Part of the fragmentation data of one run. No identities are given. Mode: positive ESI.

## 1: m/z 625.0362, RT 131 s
477.9882 48
540.0073 128
558.0184 41
622.0292 999
623.0322 248

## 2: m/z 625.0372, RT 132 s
477.9876 64
540.0073 149
558.0204 41
622.0287 999
623.0314 265

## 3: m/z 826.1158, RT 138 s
146.0563 73
147.0606 57
188.0403 52
188.0693 575
189.0748 58
205.0984 181
219.0815 43
424.1616 64
572.9108 51
621.9464 60
622.0309 999
623.0178 166
624.0263 70

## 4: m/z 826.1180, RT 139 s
136.0614 41
146.0587 66
188.0698 482
189.0754 52
205.0976 212
622.0254 999
623.0308 108

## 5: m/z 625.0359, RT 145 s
477.9875 51
540.0037 155
558.0180 46
622.0283 999
623.0298 296

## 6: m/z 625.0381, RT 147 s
475.9921 41
477.9897 55
540.0064 142
558.0196 48
622.0284 999
623.0301 235

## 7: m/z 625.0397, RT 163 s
393.9715 42
477.9885 55
540.0062 152
622.0294 999
623.0323 244

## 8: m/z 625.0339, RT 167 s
477.9916 59
540.0044 134
558.0145 50
622.0296 999
623.0341 274

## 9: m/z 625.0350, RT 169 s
477.9908 48
540.0070 110
622.0291 999
623.0329 232

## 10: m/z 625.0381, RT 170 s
477.9888 51
540.0051 155
558.0151 59
622.0276 999
623.0295 302

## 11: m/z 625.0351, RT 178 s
477.9918 63
540.0082 134
558.0193 44
622.0294 999
623.0347 285

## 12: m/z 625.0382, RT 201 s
413.9778 40
477.9846 64
540.0040 141
558.0197 45
622.0266 999
623.0305 289

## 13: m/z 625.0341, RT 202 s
393.9716 45
477.9878 59
540.0049 151
558.0165 42
622.0285 999
623.0309 286

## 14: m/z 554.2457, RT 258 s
84.0837 58
129.1014 87
148.0081 54
155.0729 51
184.0732 57
185.0860 61
272.1227 52
274.1144 45
291.1575 47
500.2189 75
518.2200 157
536.2397 483
537.2475 136
538.2311 54
554.2422 999

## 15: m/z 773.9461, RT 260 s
126.0208 99
462.2657 309
463.2765 72
480.2757 999
481.2798 335
482.2755 96
498.2865 362
499.3034 66
516.2974 118

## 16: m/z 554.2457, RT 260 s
126.0163 59
145.1031 28
148.0009 97
163.1439 33
202.1253 29
213.1659 28
223.1489 35
269.1937 31
302.1550 31
337.2714 36
355.2654 77
463.2835 30
500.2007 48
501.2373 35
518.2291 82
519.2333 84
536.0790 36
536.2409 397
537.1111 30
537.1666 33
537.2385 134
538.2332 50
545.2551 34
554.2487 999

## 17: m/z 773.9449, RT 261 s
126.0243 50
337.2522 83
462.2620 200
463.2710 73
464.2646 56
480.2760 999
481.2792 450
482.2841 147
498.2863 217
499.3031 44
516.2964 79

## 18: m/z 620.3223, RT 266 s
204.9723 64
269.9359 53
287.9444 54
289.9434 75
290.9309 51
291.9379 52
292.9194 40
311.9471 41
331.9547 93
351.9615 77
393.9702 231
411.9829 40
413.9713 105
415.9708 156
416.9586 40
455.9886 198
457.9798 66
475.9931 220
477.9889 402
478.9899 55
540.0057 999
541.0044 88
558.0171 326

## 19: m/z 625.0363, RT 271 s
393.9738 45
455.9829 44
477.9948 62
540.0056 169
558.0182 61
622.0307 999
623.0341 250

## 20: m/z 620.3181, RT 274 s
204.9718 43
289.9424 52
290.9294 53
331.9574 93
333.9546 45
351.9610 58
393.9720 188
395.9613 40
413.9770 128
415.9758 150
455.9906 174
457.9847 73
475.9926 236
477.9867 410
478.9870 48
540.0059 999
541.0131 108
558.0211 367

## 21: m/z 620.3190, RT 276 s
289.9446 56
291.9352 42
331.9515 128
351.9577 74
352.9408 40
353.9496 50
391.9697 42
393.9730 147
413.9747 138
414.9668 56
415.9689 159
455.9888 199
457.9791 41
475.9899 195
477.9861 411
540.0016 999
541.0027 94
558.0120 342
559.0144 40

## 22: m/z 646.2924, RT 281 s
128.0649 50
129.0741 57
151.1163 48
406.0996 72
539.2592 49
554.2498 999
555.2565 295
556.2451 104
570.1968 51
572.2583 119
633.1523 45

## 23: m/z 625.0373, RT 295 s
393.9700 41
477.9917 81
540.0073 157
541.0099 41
558.0164 49
622.0295 999
623.0324 291

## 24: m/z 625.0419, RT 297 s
393.9734 42
477.9894 67
540.0071 137
622.0296 999
623.0335 245

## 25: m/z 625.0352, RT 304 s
475.9930 42
477.9911 56
540.0069 154
558.0184 51
622.0294 999
623.0311 260

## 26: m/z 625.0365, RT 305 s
477.9899 68
540.0063 146
558.0190 41
622.0321 999
623.0334 241

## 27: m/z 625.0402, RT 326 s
477.9908 64
540.0073 151
558.0170 58
622.0300 999
623.0346 263

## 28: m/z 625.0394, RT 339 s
477.9898 61
540.0062 166
558.0183 42
622.0291 999
623.0328 247

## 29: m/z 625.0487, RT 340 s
477.9910 69
540.0093 172
558.0192 47
622.0315 999
623.0341 254

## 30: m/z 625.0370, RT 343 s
477.9893 63
540.0048 116
622.0292 999
623.0312 233

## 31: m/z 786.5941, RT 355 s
101.1043 65
105.0683 66
110.0712 187
120.0786 190
129.1035 237
132.0817 76
143.0719 80
159.0883 68
169.0943 55
173.1278 52
183.1499 104
184.0730 999
185.1637 62
200.1447 119
209.1364 54
210.0846 66
242.1491 64
259.1018 73
287.1322 51
299.1377 58
346.2117 58
367.1687 56
387.1361 59
443.2637 64
578.1945 71
579.3839 57
643.2690 70
782.7990 53

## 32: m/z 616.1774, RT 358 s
498.1304 22
557.0804 24
557.1627 464
558.1653 179
559.0435 20
559.1764 46
614.1789 66
616.1760 999

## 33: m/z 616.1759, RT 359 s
498.1455 24
555.1635 33
557.1621 514
558.1667 194
559.1660 39
614.1791 68
616.1744 999

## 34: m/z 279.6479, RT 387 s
86.0953 70
93.0705 53
104.1068 286
105.1138 45
112.9913 79
118.9223 71
125.0010 123
131.0037 90
136.9357 65
149.0125 103
154.9442 62
172.9525 73
180.9558 136
184.0733 999
185.0741 48
190.9623 73
192.9581 97
198.9682 92
210.9676 55
216.9835 52
228.9770 115
246.9838 60
254.9919 59

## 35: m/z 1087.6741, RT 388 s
104.1067 446
184.0734 173
502.3305 81
520.2066 42
520.2678 85
520.3381 999
521.3422 379
522.3428 77
526.3235 51
542.3216 213
543.3209 76
544.3422 701
545.3466 290
546.3503 106
550.3283 43
566.3243 353
567.3345 77
568.2597 47
568.3438 928
569.3406 220
570.3530 70
623.4494 113
1085.6392 64
1087.6796 534

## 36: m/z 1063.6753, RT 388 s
104.1066 460
184.0728 118
483.2477 45
520.3428 999
521.3441 322
522.3522 56
534.3621 52
542.3211 222
543.3182 95
544.3389 867
545.3441 335
546.3552 43
566.3143 48
1061.6652 48
1063.6746 353

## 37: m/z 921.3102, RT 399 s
82.0630 42
146.9795 50
184.0722 40
211.1966 43
282.2801 999
283.2860 182
284.2799 51
300.2894 127
302.1597 42
820.1700 45

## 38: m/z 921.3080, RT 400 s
104.1069 188
184.0723 73
189.0867 58
194.1877 50
282.2787 999
283.2912 188
284.2822 50
300.2905 162
302.3034 68
460.2506 54
518.3192 156

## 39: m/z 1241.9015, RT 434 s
184.0719 292
760.5189 120
760.5845 999
761.4988 61
761.5824 483
762.5451 66
762.6072 86
783.5815 53

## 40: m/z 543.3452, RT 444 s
86.0912 43
95.0879 43
104.1074 659
146.9814 56
184.0757 132
323.0510 42
477.2430 46
487.2761 999
488.2872 76
508.3820 46
526.3320 42

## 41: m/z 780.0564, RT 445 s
146.9835 709
184.0713 999
185.0736 269
390.3062 257
396.0295 249
478.3279 302
522.2523 265
723.5046 689
724.5018 807

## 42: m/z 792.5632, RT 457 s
184.0730 999
185.0744 175
186.0809 84
504.3616 68
577.5174 78
605.5314 110
606.5601 62
606.6282 52
607.5294 81
788.6066 183
789.6011 161
790.6013 59

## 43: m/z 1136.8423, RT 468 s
537.3249 50
723.4964 67
760.5902 75
782.4488 54
782.5674 999
783.4841 101
783.5746 406
941.5015 55

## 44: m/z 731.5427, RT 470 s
184.0728 999
377.2650 782
378.2712 239
379.2767 49

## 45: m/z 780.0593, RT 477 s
146.9816 243
184.0741 597
185.0778 216
478.3091 129
600.5084 141
723.4924 999
724.5068 352

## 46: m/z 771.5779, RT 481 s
184.0731 999
757.5637 44
758.2766 42
760.5906 126
761.5834 66
762.6028 51

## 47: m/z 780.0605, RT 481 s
146.9853 602
184.0718 789
185.0757 210
577.5273 190
599.5084 332
600.4868 222
723.4894 999
724.4677 172

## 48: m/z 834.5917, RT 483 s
146.9821 126
184.0748 999
185.0730 67
215.1735 65
257.9667 56
287.1610 66
478.3429 121
504.3488 114
505.3447 81
506.3567 74
577.5159 103
651.5435 52
832.5720 68

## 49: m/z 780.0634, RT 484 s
86.0970 330
146.9809 268
184.0724 999
185.0739 235
504.3592 180
578.5095 170
599.4941 411
600.4985 378
723.4921 866
724.5056 145
776.6066 178

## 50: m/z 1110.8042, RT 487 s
723.4949 138
724.5156 49
782.5692 999
783.5682 485
784.5750 153

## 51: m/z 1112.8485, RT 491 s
577.4822 43
600.5134 64
782.4843 108
782.5644 999
783.5708 320
784.5637 156

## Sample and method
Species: Mus musculus
Instrument: maXis
Health: healthy
Treatment: vehicle gavage
Method: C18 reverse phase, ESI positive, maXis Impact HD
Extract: methanol-water (7:3)
Material: esophagus
Background: antibiotic treated (ampicillin, vancomycin, neomycin, metronidazole)
Title: Antibiotic Mice All Tissue
Keywords: Antibiotics, Bile Acids, Mice tissue
